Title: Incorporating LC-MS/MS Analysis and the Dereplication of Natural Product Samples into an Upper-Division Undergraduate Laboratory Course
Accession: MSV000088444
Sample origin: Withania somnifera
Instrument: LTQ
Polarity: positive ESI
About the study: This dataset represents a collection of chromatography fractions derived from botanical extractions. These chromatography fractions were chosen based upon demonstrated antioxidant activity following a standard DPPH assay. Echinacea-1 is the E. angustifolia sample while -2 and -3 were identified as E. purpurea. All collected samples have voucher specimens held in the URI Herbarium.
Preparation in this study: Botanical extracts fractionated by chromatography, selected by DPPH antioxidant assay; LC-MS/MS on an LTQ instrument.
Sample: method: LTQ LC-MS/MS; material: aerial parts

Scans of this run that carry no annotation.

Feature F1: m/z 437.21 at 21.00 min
437.34 = 5 / 419.31 = 19 / 401.38 = 16 / 391.41 = 2 / 383.20 = 3 / 373.40 = 3 / 291.25 = 3 / 269.26 = 3 / 267.13 = 100 / 265.11 = 6
249.13 = 3

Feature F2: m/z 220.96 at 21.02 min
221.05 = 4 / 205.12 = 2 / 204.22 = 10 / 202.96 = 100 / 193.06 = 32 / 188.09 = 3 / 179.10 = 5 / 177.04 = 5 / 175.06 = 85 / 164.95 = 27
160.89 = 18 / 159.12 = 2 / 150.95 = 5 / 136.88 = 9 / 133.05 = 15 / 120.92 = 3 / 84.78 = 35

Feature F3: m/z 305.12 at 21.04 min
305.24 = 100 / 287.17 = 20 / 277.16 = 3 / 273.06 = 1 / 268.80 = 4 / 264.00 = 1 / 263.22 = 1 / 262.20 = 3 / 261.04 = 3 / 259.09 = 11
249.00 = 3 / 247.06 = 19 / 245.05 = 1 / 238.22 = 1 / 229.05 = 3 / 221.13 = 2 / 219.09 = 1 / 217.27 = 1 / 215.27 = 3 / 213.24 = 7
212.19 = 7 / 204.97 = 1 / 201.28 = 3 / 197.05 = 3 / 195.19 = 4 / 191.02 = 1 / 177.08 = 1 / 174.99 = 1 / 159.06 = 2 / 153.86 = 1
151.03 = 7 / 147.32 = 3 / 135.14 = 2 / 125.25 = 1 / 122.78 = 4 / 90.78 = 1

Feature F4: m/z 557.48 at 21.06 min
551.19 = 9 / 548.40 = 27 / 545.39 = 80 / 539.43 = 100 / 520.94 = 71 / 516.07 = 48 / 513.46 = 41 / 503.34 = 9 / 500.29 = 8 / 499.33 = 13
497.20 = 61 / 494.29 = 7 / 492.32 = 8 / 475.33 = 15 / 467.46 = 15 / 459.17 = 43 / 458.22 = 20 / 441.04 = 20 / 440.12 = 39 / 437.20 = 15
419.45 = 6 / 407.15 = 18 / 405.45 = 7 / 403.46 = 14 / 383.05 = 18 / 381.35 = 8 / 371.26 = 28 / 359.27 = 21 / 325.13 = 10 / 321.38 = 13
314.94 = 8 / 238.98 = 12 / 235.05 = 14 / 227.00 = 13 / 194.95 = 13 / 177.20 = 21

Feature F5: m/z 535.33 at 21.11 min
535.57 = 6 / 529.90 = 8 / 528.56 = 38 / 526.41 = 9 / 517.43 = 100 / 507.52 = 10 / 503.40 = 12 / 499.43 = 20 / 490.60 = 27 / 489.44 = 17
487.25 = 10 / 477.40 = 70 / 475.29 = 38 / 473.60 = 9 / 472.16 = 9 / 467.29 = 6 / 461.49 = 5 / 437.19 = 4 / 431.57 = 4 / 419.00 = 7
417.08 = 7 / 409.25 = 9 / 405.41 = 7 / 401.33 = 5 / 387.31 = 18 / 378.23 = 9 / 373.27 = 8 / 367.35 = 4 / 349.35 = 7 / 309.33 = 4
293.15 = 5 / 289.53 = 12 / 276.90 = 6 / 258.98 = 5 / 245.06 = 4 / 210.64 = 5

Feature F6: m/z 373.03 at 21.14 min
357.08 = 26 / 284.25 = 21 / 283.21 = 100

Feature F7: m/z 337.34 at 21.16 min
319.24 = 76 / 309.56 = 5 / 301.27 = 7 / 295.25 = 9 / 291.16 = 10 / 290.31 = 3 / 279.14 = 37 / 277.59 = 2 / 276.96 = 5 / 268.84 = 3
264.95 = 3 / 263.01 = 17 / 261.46 = 9 / 258.80 = 3 / 249.17 = 18 / 237.23 = 7 / 235.05 = 9 / 221.01 = 10 / 206.99 = 10 / 194.10 = 2
191.05 = 5 / 181.05 = 6 / 176.86 = 7 / 165.15 = 3 / 151.00 = 5 / 128.89 = 25 / 126.87 = 100

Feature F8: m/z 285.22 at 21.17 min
285.37 = 100 / 269.08 = 86 / 267.82 = 8 / 267.10 = 63 / 257.10 = 26 / 252.97 = 3 / 243.05 = 16 / 242.16 = 3 / 241.33 = 11 / 240.11 = 15
239.25 = 7 / 228.92 = 17 / 227.22 = 12 / 226.02 = 5 / 223.14 = 12 / 217.07 = 3 / 214.89 = 3 / 211.05 = 5 / 191.08 = 26 / 189.00 = 4
186.96 = 13 / 185.15 = 7 / 183.02 = 3 / 178.99 = 12 / 176.92 = 4 / 171.03 = 7 / 169.04 = 9 / 166.93 = 6 / 163.07 = 4 / 160.87 = 6
159.21 = 43 / 149.96 = 6 / 147.09 = 11 / 124.87 = 7 / 118.84 = 3 / 84.94 = 4

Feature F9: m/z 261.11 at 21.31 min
261.10 = 100 / 243.20 = 16 / 234.18 = 7 / 233.09 = 3 / 225.93 = 3 / 225.15 = 1 / 219.90 = 2 / 218.88 = 5 / 216.98 = 16 / 205.22 = 1
203.06 = 6 / 201.98 = 1 / 200.97 = 9 / 200.00 = 1 / 199.09 = 1 / 189.89 = 2 / 189.21 = 2 / 187.01 = 2 / 185.98 = 3 / 172.78 = 2
165.07 = 2 / 163.04 = 2 / 158.99 = 11 / 149.18 = 6 / 146.81 = 1 / 144.80 = 1 / 142.63 = 1 / 138.98 = 1 / 135.01 = 1 / 131.10 = 2
126.96 = 1 / 122.95 = 1 / 118.78 = 2 / 109.23 = 2 / 106.72 = 2 / 88.82 = 1

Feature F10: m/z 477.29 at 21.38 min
477.31 = 14 / 468.60 = 2 / 462.35 = 3 / 460.27 = 4 / 459.45 = 100 / 441.21 = 14 / 419.38 = 3 / 416.88 = 3 / 363.16 = 2 / 361.07 = 4
310.09 = 3 / 291.24 = 4 / 269.38 = 2

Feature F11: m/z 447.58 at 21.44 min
447.47 = 22 / 435.88 = 7 / 431.18 = 24 / 430.53 = 30 / 429.20 = 100 / 416.39 = 4 / 411.34 = 5 / 403.41 = 4 / 402.51 = 5 / 397.52 = 10
390.41 = 5 / 389.35 = 20 / 388.18 = 7 / 387.29 = 3 / 385.25 = 8 / 373.94 = 3 / 372.64 = 12 / 363.33 = 6 / 360.43 = 5 / 359.26 = 9
342.99 = 17 / 331.52 = 4 / 326.01 = 5 / 318.68 = 4 / 310.80 = 4 / 307.17 = 10 / 274.79 = 6 / 274.11 = 3 / 273.11 = 4 / 265.32 = 9
261.15 = 3 / 251.15 = 3 / 237.24 = 3 / 219.18 = 4 / 211.08 = 5 / 129.06 = 6

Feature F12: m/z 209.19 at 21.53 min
209.14 = 13 / 194.14 = 4 / 193.03 = 25 / 191.04 = 13 / 181.15 = 16 / 177.13 = 3 / 168.02 = 4 / 167.00 = 23 / 165.04 = 3 / 162.95 = 4
153.01 = 100 / 150.99 = 4 / 149.11 = 11 / 138.93 = 4 / 137.01 = 7 / 135.05 = 22 / 125.03 = 17 / 124.38 = 4 / 122.93 = 4 / 120.95 = 6
110.97 = 9 / 108.87 = 4 / 106.92 = 6 / 96.83 = 4 / 95.01 = 5 / 92.91 = 7 / 82.95 = 5
